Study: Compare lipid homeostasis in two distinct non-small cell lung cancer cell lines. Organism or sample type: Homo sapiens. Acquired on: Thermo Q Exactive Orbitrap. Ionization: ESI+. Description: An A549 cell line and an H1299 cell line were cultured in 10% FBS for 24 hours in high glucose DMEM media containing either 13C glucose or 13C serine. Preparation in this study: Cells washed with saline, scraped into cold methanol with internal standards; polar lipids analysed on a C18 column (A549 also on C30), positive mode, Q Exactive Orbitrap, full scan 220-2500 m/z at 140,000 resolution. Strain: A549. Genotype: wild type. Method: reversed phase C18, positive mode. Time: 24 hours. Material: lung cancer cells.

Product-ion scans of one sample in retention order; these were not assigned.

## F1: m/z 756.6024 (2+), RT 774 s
55.054 67
57.070 160
58.073 56
59.077 84
67.054 146
69.070 120
71.086 134
72.089 56
79.054 70
81.070 211
83.085 132
85.101 91
88.111 51
89.114 51
91.054 97
93.070 71
95.085 268
97.101 115
105.069 58
109.101 115
119.085 83
121.101 109
123.116 46
132.065 48
133.101 57
135.117 86
184.072 138
265.253 53
294.314 47
295.316 48
308.293 61
364.282 143
365.286 95
392.290 58
393.296 71
615.582 999

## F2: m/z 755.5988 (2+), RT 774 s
55.054 84
57.034 84
57.070 267
67.054 282
69.070 185
71.085 230
72.089 69
79.054 111
81.070 371
83.085 164
85.101 150
91.054 162
93.070 186
95.085 346
97.092 71
97.101 89
105.070 114
107.085 122
109.101 167
117.070 68
119.085 195
121.101 201
123.117 67
132.064 100
133.101 102
135.116 132
157.101 62
184.073 219
203.179 148
265.252 94
294.314 267
308.294 75
310.308 83
364.283 464
392.291 296
614.578 999

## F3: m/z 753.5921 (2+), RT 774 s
55.054 124
57.070 181
58.073 76
67.054 307
69.070 213
71.085 141
79.054 197
81.070 301
82.073 83
83.085 196
91.054 182
93.070 203
95.085 399
96.089 99
97.065 72
97.092 85
97.101 135
105.069 138
107.085 165
109.101 105
119.085 172
121.101 179
123.116 82
129.054 125
131.085 91
133.101 124
135.116 91
184.073 150
294.315 153
295.317 118
308.299 92
361.272 276
362.276 298
392.292 190
393.294 194
612.572 999

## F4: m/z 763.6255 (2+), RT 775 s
55.054 24
57.070 38
58.073 25
59.077 35
60.044 30
60.080 44
61.083 25
67.054 41
69.070 43
71.085 24
72.089 25
73.092 26
74.095 31
75.099 35
81.070 46
83.085 45
85.083 20
86.096 80
93.070 23
95.085 65
97.101 29
100.102 24
107.085 20
109.101 41
121.101 36
125.000 32
135.116 29
184.073 999
185.077 57
308.294 26
622.605 468

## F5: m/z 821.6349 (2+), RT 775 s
57.070 36
60.081 23
69.070 36
71.073 32
71.085 41
83.085 35
85.101 36
86.096 355
87.100 26
95.085 48
97.101 22
125.000 37
146.981 838
164.008 25
184.073 999
185.076 89
344.853 23
470.264 24
616.587 165
638.564 313
680.564 30
762.550 75
821.627 28

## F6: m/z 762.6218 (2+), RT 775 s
57.070 38
58.073 20
60.080 43
61.083 25
67.054 24
69.070 43
71.085 27
74.095 22
81.070 38
83.085 53
86.096 77
95.085 61
97.101 22
109.101 29
111.116 20
125.000 41
135.116 23
184.073 999
185.077 31
265.251 22
577.517 27
621.603 365

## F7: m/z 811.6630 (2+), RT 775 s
86.096 150
125.000 33
146.981 260
184.073 999
606.554 41
628.532 88
752.526 25

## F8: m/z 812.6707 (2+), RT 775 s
86.096 128
124.999 40
146.981 198
184.073 999
185.076 77
607.553 30
629.536 61

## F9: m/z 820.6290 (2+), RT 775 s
57.070 24
60.081 20
81.070 27
83.085 24
86.096 268
95.085 27
97.101 20
120.966 32
124.999 36
146.981 557
184.073 999
185.077 27
615.584 74
635.573 22
637.564 187
679.554 22
761.551 43
820.621 26

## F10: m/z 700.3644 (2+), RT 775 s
50.917 318
57.070 999
59.467 290
60.056 278
62.669 296
67.542 304
71.086 563
73.506 305
79.742 333
79.814 299
83.085 291
95.085 595
97.101 458
109.101 360
171.013 486
512.719 437
647.559 396

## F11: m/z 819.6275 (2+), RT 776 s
57.070 27
67.054 33
69.070 38
71.073 27
71.085 34
81.070 41
83.085 25
85.101 30
86.096 308
95.085 39
97.101 22
109.101 25
120.966 35
125.000 46
146.981 809
164.008 35
184.073 999
185.077 56
470.263 20
577.284 21
614.578 115
636.556 223
678.545 48
696.460 21
760.545 82
819.625 27

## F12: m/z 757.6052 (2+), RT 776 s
55.054 57
57.070 465
58.073 34
59.077 63
60.044 193
60.080 35
67.054 92
69.070 122
71.085 443
72.089 32
73.092 46
78.054 34
79.054 53
81.070 138
83.085 115
84.080 36
85.101 310
91.054 38
93.069 51
95.085 169
97.092 35
97.101 114
99.117 48
105.070 30
109.101 85
111.117 47
119.085 41
121.101 81
135.117 57
184.073 92
203.178 34
265.252 80
275.294 32
308.295 48
330.279 59
616.584 999
